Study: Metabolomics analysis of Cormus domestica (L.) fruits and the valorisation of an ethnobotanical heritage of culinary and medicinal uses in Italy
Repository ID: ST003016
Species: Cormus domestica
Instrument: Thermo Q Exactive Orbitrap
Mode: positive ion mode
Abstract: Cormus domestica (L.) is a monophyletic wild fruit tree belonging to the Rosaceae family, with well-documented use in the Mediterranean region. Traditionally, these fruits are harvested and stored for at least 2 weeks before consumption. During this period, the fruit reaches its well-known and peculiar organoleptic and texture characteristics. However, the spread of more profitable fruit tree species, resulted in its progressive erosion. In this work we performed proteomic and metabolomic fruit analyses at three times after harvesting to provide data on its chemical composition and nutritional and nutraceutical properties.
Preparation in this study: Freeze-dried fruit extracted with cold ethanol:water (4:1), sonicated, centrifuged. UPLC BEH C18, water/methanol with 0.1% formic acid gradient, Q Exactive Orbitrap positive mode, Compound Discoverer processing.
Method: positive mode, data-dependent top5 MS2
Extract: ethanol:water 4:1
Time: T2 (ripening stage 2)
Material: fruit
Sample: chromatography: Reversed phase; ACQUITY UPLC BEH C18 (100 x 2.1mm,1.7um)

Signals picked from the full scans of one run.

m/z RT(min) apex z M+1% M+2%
200.0803 1.06 2.2e6 - - -
293.0320 1.06 8.1e5 - - -
234.1334 1.08 7.0e6 1 11 -
193.0383 1.08 1.8e6 - - -
183.0778 1.08 1.3e6 - - -
138.0436 1.08 1.2e6 - - -
191.0752 1.08 1.2e6 - - -
324.0501 1.08 9.4e5 - - -
175.0276 1.09 7.5e6 - - -
190.9999 1.09 5.3e6 - - -
159.0501 1.09 1.3e6 - - -
207.0441 1.09 1.2e6 - - -
208.0026 1.09 7.4e5 - - -
204.0079 1.09 7.2e5 - - -
567.2258 1.10 1.6e6 1 30 -
199.0444 1.10 1.4e6 - - -
193.0005 1.10 1.2e6 - - -
222.0184 1.10 1.1e6 - - -
127.0345 1.10 7.2e5 - - -
607.2207 1.12 4.7e6 1 26 -
293.1230 1.13 4.4e6 1 13 -
294.1546 1.13 4.3e6 1 14 -
310.1495 1.13 1.2e6 - - -
167.0311 1.13 6.7e5 - - -
124.0756 1.14 9.3e5 - - -
276.1440 1.14 7.4e5 - - -
111.0803 1.16 1.2e6 - - -
113.1072 1.16 8.0e5 - - -
224.1127 1.17 6.6e6 1 8 -
152.0705 1.17 2.7e6 - - -
252.1440 1.17 1.7e6 - - -
143.0701 1.18 1.6e6 - - -
231.0175 1.18 1.0e6 - - -
245.9820 1.18 7.5e5 - - -
245.1358 1.18 7.3e5 - - -
399.1260 1.20 1.3e6 - - -
164.0916 1.20 1.2e6 - - -
246.9899 1.20 9.4e5 - - -
333.0790 1.21 2.0e6 - - -
296.1340 1.21 8.8e5 - - -
212.0527 1.25 1.7e6 - - -
127.0349 1.25 6.7e5 - - -
141.0545 1.26 3.9e6 - - -
130.0498 1.26 2.9e6 - - -
190.0709 1.26 1.1e6 - - -
185.0780 1.26 9.9e5 - - -
313.0892 1.26 9.7e5 - - -
219.0861 1.27 8.8e5 - - -
130.9650 1.27 7.0e5 - - -
264.1441 1.29 1.1e6 - - -
241.0680 1.29 7.6e5 - - -
267.0862 1.29 7.0e5 - - -
291.0840 1.30 1.2e6 - - -
320.1338 1.30 1.1e6 1 18 -
253.1280 1.31 2.5e6 - - -
270.1546 1.31 1.9e6 1 15 -
202.1072 1.31 1.8e6 - - -
298.1859 1.31 1.8e6 - - -
188.1280 1.33 4.1e6 1 11 -
525.1790 1.33 9.0e5 - - -
142.1226 1.33 7.0e5 - - -
523.1274 1.34 7.6e5 - - -
85.0647 1.37 4.9e6 1 6 -
333.1155 1.37 1.4e6 - - -
173.0780 1.38 2.3e6 - - -
148.0966 1.38 1.5e6 - - -
190.1436 1.38 1.5e6 - - -
215.0885 1.38 7.9e5 - - -
289.0320 1.41 1.8e6 1 11 -
303.0686 1.41 1.4e6 - - -
251.0760 1.42 2.7e6 1 10 -
263.0761 1.42 1.8e6 - - -
169.0497 1.42 1.1e6 - - -
289.0231 1.42 6.8e5 - - -
159.1127 1.45 7.4e5 - - -
325.0893 1.46 4.8e6 1 13 -
190.0497 1.47 8.3e5 - - -
119.0702 1.49 1.3e6 - - -
118.9425 1.49 8.3e5 - - -
265.0230 1.50 1.9e6 - - -
280.9955 1.50 1.7e6 - - -
153.0545 1.50 8.1e5 - - -
303.1050 1.51 1.2e6 - - -
197.0418 1.53 1.1e6 - - -
318.1176 1.53 7.2e5 - - -
123.0997 1.54 4.5e6 - - -
139.0388 1.54 3.0e6 1 7 -
287.1100 1.54 1.5e6 1 13 -
323.0736 1.54 1.4e6 1 16 -
257.0994 1.54 1.3e6 - - -
120.9807 1.57 1.5e6 - - -
200.0440 1.59 8.4e5 - - -
249.0454 1.59 7.2e5 - - -
180.1229 1.59 6.8e5 - - -
87.0804 1.61 3.9e6 1 7 -
105.0909 1.61 7.5e5 - - -
102.9702 1.63 3.2e6 - - -
201.1095 1.65 2.9e6 1 10 -
113.9636 1.69 1.5e6 - - -
144.9974 1.69 1.3e6 - - -
232.1178 1.69 8.5e5 - - -
116.9718 1.70 7.8e5 - - -
191.0913 1.71 6.9e5 - - -
262.1648 1.73 7.0e5 - - -
261.0944 1.74 2.4e6 1 12 -
187.0079 1.74 1.1e6 - - -
279.9876 1.74 1.0e6 - - -
244.2018 1.77 1.7e6 1 13 -
245.1358 1.78 2.7e6 1 12 -
171.0988 1.78 1.2e6 - - -
171.0653 1.78 1.1e6 - - -
187.1328 1.78 8.0e5 - - -
245.0994 1.79 2.7e6 - - -
399.1260 1.79 1.6e6 1 18 -
120.9807 1.79 1.6e6 - - -
288.9895 1.79 8.3e5 - - -
317.1206 1.81 2.5e6 - - -
148.9757 1.81 9.4e5 - - -
139.0752 1.85 1.1e6 - - -
125.0596 1.86 2.3e6 - - -
161.0807 1.86 8.1e5 - - -
183.0627 1.87 6.6e6 1 7 -
102.9702 1.87 3.4e6 - - -
172.9923 1.87 1.3e6 - - -
161.9694 1.87 1.2e6 - - -
143.0702 1.87 1.2e6 - - -
190.1436 1.87 7.6e5 - - -
139.0181 1.87 7.4e5 - - -
136.1120 1.89 2.8e6 1 10 -
215.0885 1.89 9.9e5 - - -
103.0541 1.90 8.4e5 - - -
182.0289 1.91 7.5e5 - - -
271.2630 1.91 6.7e5 - - -
271.0788 1.91 6.7e5 - - -
289.1257 1.93 2.0e6 - - -
199.0574 1.93 1.7e6 - - -
437.1628 1.93 8.8e5 - - -
159.0130 1.94 3.5e6 - - -
177.9558 1.95 8.4e5 - - -
329.1206 1.97 2.8e6 1 12 -
197.0779 1.98 8.7e5 - - -
145.0858 1.99 8.5e5 - - -
138.0913 2.01 6.0e6 1 10 -
225.0730 2.01 1.1e6 - - -
383.1158 2.01 8.5e5 - - -
119.0702 2.02 1.0e6 - - -
127.0752 2.02 9.0e5 - - -
150.9687 2.03 2.7e6 - - -
268.1179 2.03 8.4e5 - - -
148.9757 2.07 9.0e5 - - -
171.0287 2.07 9.0e5 - - -
130.9651 2.07 8.6e5 - - -
185.0783 2.10 5.3e6 1 8 -
120.9807 2.10 1.8e6 - - -
149.9609 2.11 2.8e6 - - -
136.9531 2.11 7.8e5 - - -
105.0032 2.11 7.6e5 - - -
153.0545 2.11 6.9e5 - - -
102.9702 2.13 3.4e6 - - -
127.0752 2.13 1.2e6 - - -
167.0674 2.13 8.4e5 - - -
277.1257 2.15 1.5e6 - - -
167.9714 2.15 7.8e5 - - -
155.0338 2.17 1.4e6 - - -
339.0687 2.17 6.8e5 - - -
111.0232 2.18 1.5e6 - - -
121.0075 2.18 1.1e6 - - -
287.1101 2.18 8.1e5 - - -
120.9807 2.20 1.6e6 - - -
141.9585 2.24 3.9e6 - - -
172.9767 2.25 2.1e6 - - -
159.9690 2.25 1.7e6 - - -
184.9853 2.26 1.2e6 - - -
160.9598 2.28 1.0e6 - - -
315.1049 2.28 9.3e5 - - -
149.0024 2.29 2.0e6 - - -
120.9807 2.29 1.6e6 - - -
167.9633 2.29 7.5e5 - - -
245.0994 2.30 1.2e6 - - -
153.0545 2.30 6.9e5 - - -
311.0737 2.32 7.6e6 1 13 -
289.0917 2.32 2.1e6 1 13 -
121.9661 2.33 1.1e6 - - -
144.9821 2.33 6.7e5 - - -
183.0623 2.37 7.3e5 - - -
155.0677 2.38 1.2e6 - - -
275.1100 2.41 3.2e6 1 11 -
214.0894 2.41 1.8e6 - - -
153.0545 2.41 7.0e5 - - -
270.9788 2.42 7.8e5 - - -
262.9850 2.45 1.6e6 - - -
182.0334 2.45 7.8e5 - - -
137.0596 2.46 6.4e6 1 8 -
247.0124 2.46 2.2e6 1 9 -
89.0232 2.46 1.6e6 - - -
334.1495 2.46 1.5e6 1 17 -
191.0387 2.46 1.1e6 - - -
207.0238 2.46 1.0e6 - - -
201.0158 2.46 7.9e5 - - -
355.0793 2.46 7.8e5 - - -
231.0348 2.46 7.1e5 - - -
261.9769 2.48 1.8e6 - - -
473.1264 2.48 7.1e5 - - -
323.0736 2.50 2.0e6 1 14 -
181.9870 2.50 1.5e6 - - -
116.9858 2.52 4.4e6 - - -
233.0235 2.52 6.8e5 - - -
183.0987 2.53 1.7e6 - - -
171.0651 2.56 2.9e6 1 9 -
146.0599 2.56 2.5e6 - - -
371.0738 2.56 8.2e5 - - -
392.0950 2.57 1.0e6 - - -
115.0389 2.58 5.6e6 - - -
102.9702 2.61 3.0e6 - - -
158.9630 2.61 1.8e6 - - -
127.0751 2.61 9.7e5 - - -
129.0521 2.63 4.7e6 - - -
104.9633 2.63 2.1e6 - - -
222.1486 2.63 1.5e6 1 15 -
178.1225 2.63 1.4e6 - - -
139.0752 2.63 9.9e5 - - -
242.0997 2.65 7.4e6 1 9 -
169.0495 2.65 4.9e6 1 9 -
140.0681 2.65 2.6e6 - - -
157.0834 2.65 1.4e6 - - -
122.9738 2.65 7.3e5 - - -
353.0842 2.67 7.6e6 1 15 -
116.9858 2.67 5.8e6 - - -
348.1287 2.67 3.1e6 1 14 -
127.0751 2.67 8.9e5 - - -
191.9718 2.68 6.8e5 - - -
359.1310 2.72 2.2e6 - - -
139.0752 2.72 1.8e6 - - -
222.1123 2.72 1.6e6 1 15 -
354.1757 2.72 1.0e6 - - -
329.1206 2.73 1.4e6 - - -
127.0751 2.73 7.3e5 - - -
116.9858 2.76 6.0e6 - - -
323.1100 2.76 3.8e6 1 15 -
119.0189 2.76 1.9e6 - - -
339.0840 2.76 8.7e5 - - -
185.0782 2.77 3.9e6 1 9 -
273.0943 2.77 3.1e6 1 11 -
211.0938 2.77 1.9e6 - - -
231.0837 2.77 1.4e6 - - -
303.1050 2.79 1.9e6 - - -
163.0963 2.79 7.1e5 - - -
347.0950 2.80 1.6e6 - - -
234.1698 2.80 8.4e5 - - -
206.1386 2.80 7.5e5 - - -
454.0190 2.81 1.8e6 - - -
344.0975 2.81 1.2e6 - - -
431.0447 2.81 7.6e5 - - -
240.1803 2.81 7.3e5 - - -
217.1043 2.83 2.9e6 1 11 -
243.1201 2.83 2.5e6 - - -
195.1227 2.83 2.0e6 - - -
355.1257 2.83 1.3e6 - - -
226.5465 2.83 1.2e6 - - -
151.0388 2.83 1.0e6 - - -
391.0422 2.83 9.2e5 - - -
266.1962 2.83 9.2e5 - - -
171.1015 2.83 8.9e5 - - -
127.0751 2.83 7.7e5 - - -
370.1129 2.84 7.0e6 1 18 -
398.1444 2.84 4.4e6 1 22 -
372.1287 2.84 4.3e6 1 16 -
193.0705 2.84 3.1e6 1 7 9
179.0336 2.84 2.7e6 1 10 -
374.0755 2.84 2.6e6 - - -
111.0803 2.84 1.2e6 - - -
455.0267 2.85 2.0e6 - - -
136.1120 2.85 1.9e6 - - -
157.0495 2.85 1.3e6 - - -
138.0913 2.85 8.0e5 - - -
318.1547 2.87 3.3e6 1 18 -
194.1174 2.87 2.9e6 - - -
345.1303 2.87 1.2e6 - - -
346.1856 2.87 7.4e5 - - -
439.0547 2.88 1.2e6 - - -
183.0988 2.89 5.3e6 1 9 -
143.1066 2.89 3.3e6 - - -
161.1170 2.89 2.3e6 - - -
163.0475 2.89 1.6e6 - - -
125.0960 2.89 1.6e6 - - -
206.1750 2.89 1.5e6 - - -
107.0854 2.89 1.2e6 - - -
463.0209 2.89 1.1e6 1 39 59
206.0446 2.91 2.0e6 - - -
298.1498 2.91 1.1e6 - - -
207.1590 2.91 1.1e6 - - -
325.0920 2.91 9.0e5 - - -
243.0474 2.91 7.4e5 - - -
347.1316 2.91 7.4e5 - - -
171.1375 2.91 7.2e5 - - -
393.0579 2.92 4.7e6 1 16 -
371.0972 2.92 4.0e6 1 20 -
117.0334 2.92 2.2e6 - - -
551.1230 2.92 1.9e6 2 47 -
726.2239 2.92 1.7e6 1 33 -
145.0282 2.92 1.7e6 - - -
728.1709 2.92 1.6e6 2 83 -
373.1130 2.92 1.5e6 - - -
89.0382 2.92 1.3e6 - - -
384.1143 2.92 1.2e6 - - -
374.5771 2.92 1.1e6 - - -
360.1647 2.92 1.0e6 - - -
88.7743 2.92 7.7e5 - - -
238.1072 2.93 3.7e6 1 14 -
216.1229 2.93 2.5e6 1 13 -
729.1635 2.93 2.0e6 1 39 -
107.0490 2.93 1.7e6 - - -
226.1283 2.93 1.7e6 - - -
385.1127 2.93 1.5e6 - - -
152.0472 2.93 1.3e6 - - -
326.1806 2.93 1.2e6 - - -
362.1809 2.93 1.1e6 - - -
177.0544 2.93 9.3e5 - - -
168.0654 2.95 1.4e6 - - -
167.0700 2.95 8.4e5 - - -
557.1480 2.95 7.7e5 - - -
334.1495 2.96 6.8e6 1 15 -
303.1050 2.96 3.7e6 1 12 -
211.0573 2.96 1.5e6 - - -
268.1754 2.96 7.9e5 - - -
149.0597 2.96 7.7e5 - - -
137.0596 2.97 3.1e6 - - -
498.1579 2.97 2.1e6 1 21 -
499.1435 2.97 9.6e5 1 28 -
171.0622 2.97 8.7e5 - - -
271.1151 2.97 7.4e5 - - -
332.1338 2.99 5.0e6 1 15 -
157.0833 2.99 3.2e6 - - -
421.1676 2.99 1.0e6 - - -
353.0634 2.99 8.1e5 - - -
337.0899 3.00 6.4e6 1 15 -
115.0389 3.00 4.9e6 - - -
143.0338 3.00 2.9e6 - - -
280.1631 3.01 1.0e6 - - -
258.1811 3.01 8.1e5 - - -
240.1440 3.01 6.8e5 - - -
214.0708 3.03 1.3e6 - - -
180.1017 3.03 1.2e6 - - -
539.1369 3.03 1.1e6 1 25 -
169.0857 3.03 8.5e5 - - -
113.0596 3.04 7.2e6 1 7 -
153.0520 3.04 7.0e6 1 6 -
131.0701 3.06 1.3e6 - - -
120.9808 3.06 1.0e6 - - -
301.1257 3.07 2.9e6 1 13 -
222.1486 3.07 1.8e6 1 15 -
345.1518 3.08 1.1e6 - - -
209.0892 3.08 8.0e5 - - -
183.0988 3.10 6.4e6 1 8 -
143.1066 3.10 2.2e6 1 8 -
141.0909 3.11 5.0e6 1 8 -
369.1154 3.11 4.1e6 1 15 -
167.0703 3.11 2.0e6 - - -
224.1279 3.11 1.8e6 1 14 -
187.1327 3.11 1.4e6 - - -
223.0939 3.12 4.2e6 1 11 -
227.1251 3.12 2.6e6 1 11 -
127.0752 3.12 1.3e6 - - -
325.0917 3.14 7.6e6 1 16 -
365.0841 3.14 4.9e6 1 18 -
246.1698 3.14 3.2e6 1 12 -
169.0495 3.14 3.1e6 1 10 -
253.1521 3.14 2.8e6 1 13 -
185.0781 3.14 2.4e6 - - -
123.0803 3.14 2.1e6 - - -
231.1701 3.14 1.6e6 - - -
272.1967 3.14 1.2e6 - - -
151.0388 3.14 7.0e5 - - -
125.0596 3.15 3.3e6 1 8 -
367.1498 3.15 1.3e6 - - -
204.1229 3.16 5.0e6 1 9 -
232.1541 3.16 4.2e6 1 13 -
109.0647 3.16 3.0e6 - - -
187.0967 3.16 1.5e6 - - -
146.0599 3.16 1.2e6 - - -
97.0647 3.16 9.3e5 - - -
159.0915 3.16 7.4e5 - - -
179.0674 3.18 2.7e6 1 12 -
226.1912 3.18 1.8e6 - - -
359.1310 3.18 1.3e6 - - -
204.0865 3.18 1.3e6 - - -
227.0788 3.18 1.1e6 - - -
168.0654 3.18 1.0e6 - - -
225.0521 3.18 9.1e5 - - -
158.0810 3.18 8.9e5 - - -
303.1413 3.19 1.1e6 - - -
226.0683 3.19 6.7e5 - - -
102.0912 3.20 4.3e6 - - -
145.1222 3.22 6.2e6 - - -
163.1327 3.22 3.4e6 1 11 -
243.0474 3.22 2.6e6 - - -
157.0494 3.22 1.5e6 - - -
81.0698 3.22 8.8e5 - - -
256.1154 3.22 7.7e5 - - -
289.1256 3.22 7.7e5 - - -
